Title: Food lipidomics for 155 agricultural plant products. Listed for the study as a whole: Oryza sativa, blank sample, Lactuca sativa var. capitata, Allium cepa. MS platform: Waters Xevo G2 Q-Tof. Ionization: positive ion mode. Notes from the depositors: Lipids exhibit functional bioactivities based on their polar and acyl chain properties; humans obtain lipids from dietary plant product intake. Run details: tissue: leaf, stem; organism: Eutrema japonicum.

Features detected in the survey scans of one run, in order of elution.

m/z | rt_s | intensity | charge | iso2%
850.764 | 510 | 9.5e2 | 1 | -
1142.364 | 510 | 4.5e2 | - | -
888.805 | 510 | 4.3e2 | - | -
823.741 | 510 | 3.5e2 | - | -
279.163 | 510 | 3.5e2 | - | -
695.465 | 510 | 3.5e2 | - | -
991.866 | 510 | 3.0e2 | - | -
694.449 | 510 | 2.9e2 | - | -
912.800 | 510 | 9.7e2 | - | -
729.687 | 510 | 6.5e2 | - | -
887.791 | 510 | 5.3e2 | - | -
151.126 | 510 | 4.5e2 | - | -
111.093 | 510 | 3.3e2 | - | -
953.828 | 510 | 6.9e2 | - | -
877.803 | 510 | 4.8e2 | 1 | -
711.473 | 510 | 4.5e2 | - | -
888.777 | 510 | 4.4e2 | - | -
915.794 | 511 | 6.0e2 | - | -
893.558 | 511 | 3.4e2 | - | -
1040.877 | 511 | 3.2e2 | - | -
756.548 | 511 | 3.0e2 | - | -
965.830 | 511 | 1.2e3 | - | -
992.849 | 511 | 1.0e3 | - | -
170.133 | 511 | 8.5e2 | - | -
537.438 | 511 | 6.3e2 | - | -
837.764 | 511 | 5.5e2 | - | -
838.783 | 511 | 4.7e2 | - | -
918.832 | 511 | 4.4e2 | - | -
757.545 | 511 | 4.1e2 | - | -
575.501 | 511 | 3.6e2 | - | -
1142.338 | 511 | 3.5e2 | - | -
170.156 | 511 | 3.4e2 | - | -
995.845 | 511 | 3.3e2 | - | -
199.171 | 511 | 3.0e2 | - | -
183.149 | 511 | 5.7e2 | - | -
852.795 | 511 | 3.3e2 | - | -
151.123 | 511 | 3.2e2 | - | -
851.782 | 511 | 3.1e2 | - | -
1144.356 | 512 | 5.2e2 | 1 | -
801.718 | 512 | 4.9e2 | - | -
689.509 | 512 | 3.3e2 | - | -
991.854 | 512 | 7.0e2 | - | -
978.845 | 512 | 3.9e2 | - | -
993.865 | 512 | 3.8e2 | - | -
990.866 | 512 | 3.4e2 | - | -
155.115 | 512 | 3.2e2 | - | -
686.504 | 512 | 3.0e2 | - | -
944.841 | 512 | 2.8e2 | - | -
917.816 | 513 | 8.0e2 | - | -
916.812 | 513 | 7.6e2 | - | -
941.837 | 513 | 4.4e2 | - | -
967.836 | 513 | 4.0e2 | - | -
913.810 | 513 | 3.7e2 | - | -
707.562 | 513 | 3.6e2 | - | -
953.799 | 513 | 2.9e2 | - | -
915.811 | 513 | 6.0e2 | - | -
1358.269 | 513 | 5.3e2 | - | -
888.805 | 513 | 4.6e2 | - | -
816.738 | 514 | 1.2e3 | 1 | 27
742.687 | 514 | 1.0e3 | - | -
170.130 | 514 | 9.1e2 | - | -
755.704 | 514 | 4.8e2 | - | -
903.808 | 514 | 4.4e2 | - | -
970.828 | 514 | 3.6e2 | - | -
707.587 | 514 | 3.4e2 | - | -
744.700 | 514 | 2.9e2 | - | -
782.719 | 514 | 2.8e2 | - | -
1381.270 | 515 | 6.6e2 | - | -
978.870 | 515 | 2.9e2 | - | -
710.474 | 516 | 1.0e3 | - | -
942.845 | 516 | 8.2e2 | - | -
695.632 | 516 | 7.1e2 | - | -
190.960 | 516 | 4.6e2 | - | -
992.870 | 516 | 4.5e2 | - | -
754.715 | 517 | 1.0e3 | - | -
1356.230 | 517 | 7.5e2 | - | -
929.830 | 517 | 2.9e2 | 1 | -
753.691 | 518 | 9.7e2 | - | -
915.826 | 518 | 6.2e2 | - | -
938.798 | 518 | 5.7e2 | - | -
715.513 | 518 | 5.2e2 | - | -
701.680 | 518 | 4.1e2 | - | -
783.704 | 518 | 3.5e2 | - | -
796.730 | 519 | 5.6e2 | - | -
1016.854 | 519 | 4.3e2 | 1 | -
689.484 | 519 | 8.2e2 | - | -
780.512 | 519 | 6.5e2 | - | -
718.640 | 519 | 5.6e2 | - | -
673.588 | 519 | 4.3e2 | - | -
914.791 | 519 | 4.2e2 | - | -
397.380 | 519 | 3.8e2 | - | -
905.759 | 520 | 6.2e2 | 1 | -
1015.829 | 520 | 3.7e2 | - | -
731.650 | 520 | 3.7e2 | - | -
780.540 | 520 | 2.9e2 | - | -
782.556 | 520 | 2.8e2 | - | -
938.820 | 520 | 5.6e2 | 1 | -
1001.848 | 520 | 2.9e2 | - | -
714.502 | 520 | 1.2e3 | - | -
695.453 | 520 | 7.3e2 | - | -
750.709 | 520 | 6.7e2 | - | -
903.793 | 520 | 5.1e2 | - | -
756.554 | 520 | 4.6e2 | 1 | -
876.818 | 520 | 4.3e2 | - | -
733.652 | 520 | 4.1e2 | - | -
183.151 | 520 | 3.7e2 | - | -
111.092 | 520 | 3.3e2 | - | -
713.488 | 520 | 3.0e2 | - | -
536.437 | 520 | 6.5e2 | - | -
129.107 | 520 | 5.1e2 | - | -
427.368 | 520 | 3.6e2 | - | -
599.511 | 520 | 2.9e2 | - | -
894.548 | 520 | 2.9e2 | - | -
156.137 | 520 | 2.8e2 | - | -
711.489 | 521 | 5.7e2 | - | -
1014.826 | 521 | 5.0e2 | - | -
711.459 | 521 | 5.6e2 | - | -
661.596 | 521 | 4.5e2 | - | -
750.739 | 521 | 4.3e2 | - | -
751.712 | 521 | 3.5e2 | - | -
183.146 | 521 | 6.4e2 | - | -
692.643 | 521 | 6.2e2 | - | -
1014.805 | 521 | 5.1e2 | - | -
167.040 | 521 | 4.0e2 | - | -
747.670 | 521 | 3.2e2 | - | -
573.497 | 521 | 3.0e2 | - | -
732.652 | 521 | 8.9e2 | - | -
128.108 | 521 | 5.1e2 | - | -
863.793 | 522 | 5.3e2 | - | -
842.767 | 522 | 4.3e2 | - | -
693.451 | 522 | 7.7e2 | - | -
139.126 | 522 | 3.2e2 | - | -
455.402 | 522 | 4.5e2 | - | -
966.847 | 522 | 3.8e2 | - | -
712.488 | 523 | 8.1e2 | - | -
125.108 | 523 | 4.9e2 | - | -
697.474 | 523 | 4.8e2 | - | -
865.803 | 523 | 4.4e2 | - | -
881.785 | 523 | 4.3e2 | - | -
171.145 | 523 | 4.0e2 | - | -
716.507 | 523 | 3.4e2 | - | -
188.957 | 523 | 9.2e2 | - | -
836.764 | 523 | 5.1e2 | - | -
129.104 | 523 | 4.6e2 | - | -
931.765 | 523 | 4.5e2 | - | -
719.654 | 523 | 3.9e2 | - | -
142.125 | 523 | 3.1e2 | - | -
944.839 | 523 | 3.0e2 | - | -
954.847 | 523 | 9.2e2 | - | -
968.861 | 523 | 9.1e2 | - | -
967.852 | 523 | 8.5e2 | - | -
746.674 | 523 | 7.6e2 | - | -
710.457 | 523 | 6.9e2 | - | -
151.125 | 523 | 4.2e2 | - | -
810.760 | 523 | 3.8e2 | - | -
862.747 | 523 | 2.9e2 | - | -
825.758 | 523 | 9.3e2 | - | -
718.646 | 523 | 4.2e2 | - | -
778.537 | 523 | 4.0e2 | - | -
733.661 | 523 | 3.7e2 | - | -
888.810 | 523 | 3.7e2 | - | -
155.118 | 523 | 3.4e2 | - | -
928.813 | 524 | 1.0e3 | - | -
837.760 | 524 | 2.9e2 | - | -
536.427 | 524 | 5.4e2 | - | -
863.776 | 524 | 5.3e2 | - | -
690.494 | 524 | 4.9e2 | - | -
671.454 | 524 | 4.7e2 | - | -
784.562 | 524 | 4.0e2 | - | -
715.438 | 524 | 2.8e2 | - | -
939.821 | 524 | 4.7e2 | - | -
993.864 | 524 | 4.0e2 | - | -
662.585 | 524 | 3.5e2 | - | -
694.448 | 524 | 3.3e2 | - | -
866.808 | 524 | 3.1e2 | - | -
1008.880 | 524 | 2.9e2 | - | -
938.809 | 525 | 4.6e2 | - | -
183.150 | 525 | 4.5e2 | - | -
780.531 | 525 | 3.3e2 | - | -
1080.932 | 525 | 3.1e2 | - | -
715.508 | 526 | 6.9e2 | - | -
889.800 | 526 | 5.4e2 | - | -
992.858 | 526 | 3.8e2 | - | -
427.370 | 526 | 3.3e2 | - | -
695.460 | 526 | 3.0e2 | - | -
825.773 | 527 | 1.1e3 | 1 | -
710.469 | 527 | 9.8e2 | - | -
969.781 | 527 | 8.0e2 | 1 | -
767.481 | 527 | 7.9e2 | 1 | -
1344.165 | 527 | 5.9e2 | - | -
888.806 | 527 | 4.4e2 | - | -
1279.365 | 527 | 3.7e2 | - | -
1281.362 | 527 | 2.9e2 | - | -
683.567 | 528 | 1.1e3 | 1 | -
661.586 | 528 | 8.2e2 | - | -
888.785 | 528 | 3.5e2 | - | -
734.671 | 528 | 2.9e2 | - | -
683.578 | 529 | 1.2e3 | 1 | -
952.805 | 529 | 9.2e2 | - | -
167.034 | 529 | 5.2e2 | - | -
